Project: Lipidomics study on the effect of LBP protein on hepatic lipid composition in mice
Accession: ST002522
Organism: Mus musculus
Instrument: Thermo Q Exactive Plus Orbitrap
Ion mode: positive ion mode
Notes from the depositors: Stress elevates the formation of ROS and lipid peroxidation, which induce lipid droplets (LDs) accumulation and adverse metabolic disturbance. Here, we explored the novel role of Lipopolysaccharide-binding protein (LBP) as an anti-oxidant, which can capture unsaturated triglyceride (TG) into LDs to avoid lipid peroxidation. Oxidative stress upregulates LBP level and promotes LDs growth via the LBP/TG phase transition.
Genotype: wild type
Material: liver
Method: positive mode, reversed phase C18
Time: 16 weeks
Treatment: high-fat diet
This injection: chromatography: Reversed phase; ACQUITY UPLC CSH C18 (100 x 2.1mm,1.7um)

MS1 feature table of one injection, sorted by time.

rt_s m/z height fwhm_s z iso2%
1037 215.129 1.5e5 7 - -
1037 267.233 1.1e5 7 - -
1039 959.886 7.0e5 4 - -
1039 282.280 3.9e5 9 - -
1039 502.412 2.8e5 9 - -
1039 327.009 2.3e5 9 - -
1039 613.186 1.8e5 9 - -
1041 823.762 4.9e5 25 - -
1042 849.777 8.0e5 186 - -
1047 221.191 1.3e5 8 - -
1049 1706.544 8.7e5 5 1 59
1049 862.827 6.3e5 5 - -
1049 593.553 5.7e5 5 - -
1049 216.702 5.6e5 5 - -
1049 1732.559 5.5e5 5 1 -
1049 882.765 4.9e5 7 - -
1049 565.522 4.5e5 5 - -
1049 216.708 3.3e5 5 - -
1049 286.239 2.6e5 8 - -
1049 245.139 2.4e5 8 - -
1049 488.397 2.2e5 8 - -
1049 586.543 2.2e5 8 - -
1049 468.392 2.2e5 8 - -
1049 614.575 2.0e5 8 - -
1049 942.738 1.7e5 6 - -
1049 223.206 1.7e5 7 - -
1049 219.212 1.6e5 7 - -
1049 872.729 1.5e5 6 - -
1049 759.226 1.4e5 8 - -
1049 680.484 1.3e5 7 - -
1049 303.130 1.3e5 7 - -
1049 257.175 1.1e5 7 - -
1050 875.793 6.9e5 17 - -
1050 903.822 3.6e5 8 - -
1050 219.175 2.1e5 7 - -
1050 295.958 1.9e5 7 - -
1050 280.236 1.8e5 8 - -
1050 280.265 1.8e5 7 - -
1050 284.296 1.7e5 8 - -
1050 309.243 1.2e5 5 - -
1050 209.082 1.1e5 7 - -
1050 281.176 9.6e4 7 - -
1051 764.578 5.6e5 9 1 -
1051 750.562 3.5e5 8 1 -
1051 1691.520 3.2e5 7 - -
1051 801.698 2.9e5 7 - -
1051 227.129 1.9e5 8 - -
1051 366.200 1.7e5 7 - -
1051 311.127 1.6e5 6 - -
1051 413.268 1.4e5 7 - -
1051 394.354 1.2e5 7 - -
1053 217.108 5.1e5 187 - -
1053 570.460 2.0e5 8 - -
1053 380.215 2.0e5 8 - -
1053 243.020 1.9e5 7 - -
1053 357.301 1.7e5 8 - -
1053 432.282 1.6e5 8 - -
1053 253.181 1.6e5 8 - -
1053 283.191 1.5e5 7 - -
1053 235.170 1.5e5 7 - -
1053 241.144 1.3e5 7 - -
1054 686.205 4.3e5 179 - -
1055 1721.564 8.2e5 9 1 68
1055 902.819 5.4e5 21 - -
1055 663.457 5.3e5 15 1 -
1055 253.217 3.9e5 179 - -
1055 311.259 3.0e5 15 - -
1055 384.336 2.9e5 25 - -
1056 424.365 7.4e5 7 - -
1056 255.233 5.7e5 184 - -
1056 237.222 4.6e5 175 - -
1056 283.264 4.4e5 9 - -
1056 210.134 4.0e5 7 - -
1057 1687.574 7.1e5 8 1 -
1057 392.289 4.4e5 173 - -
1057 947.883 4.1e5 13 - -
1057 221.445 4.0e5 7 - -
1057 327.009 4.0e5 39 - -
1057 970.770 3.4e5 10 - -
1057 358.369 3.0e5 13 - -
1059 329.006 3.2e5 183 - -
1059 339.291 3.1e5 180 - -
1061 882.766 4.8e5 165 - -
1061 223.710 1.5e5 8 - -
1063 890.858 5.9e5 5 1 -
1063 925.748 1.6e5 19 - -
1063 408.370 1.5e5 11 - -
1063 228.233 1.3e5 162 - -
1064 328.249 1.2e5 58 - -
1064 488.360 1.0e5 19 - -
1064 227.165 8.5e4 36 - -
1064 249.222 7.8e4 20 - -
1065 965.854 2.6e5 5 - -
1065 301.142 1.4e5 6 - -
1065 446.350 1.2e5 166 - -
1065 243.160 1.0e5 58 - -
1065 399.327 8.9e4 11 - -
1065 446.122 8.1e4 10 - -
1067 986.914 3.1e5 7 - -
1067 258.099 2.4e5 173 - -
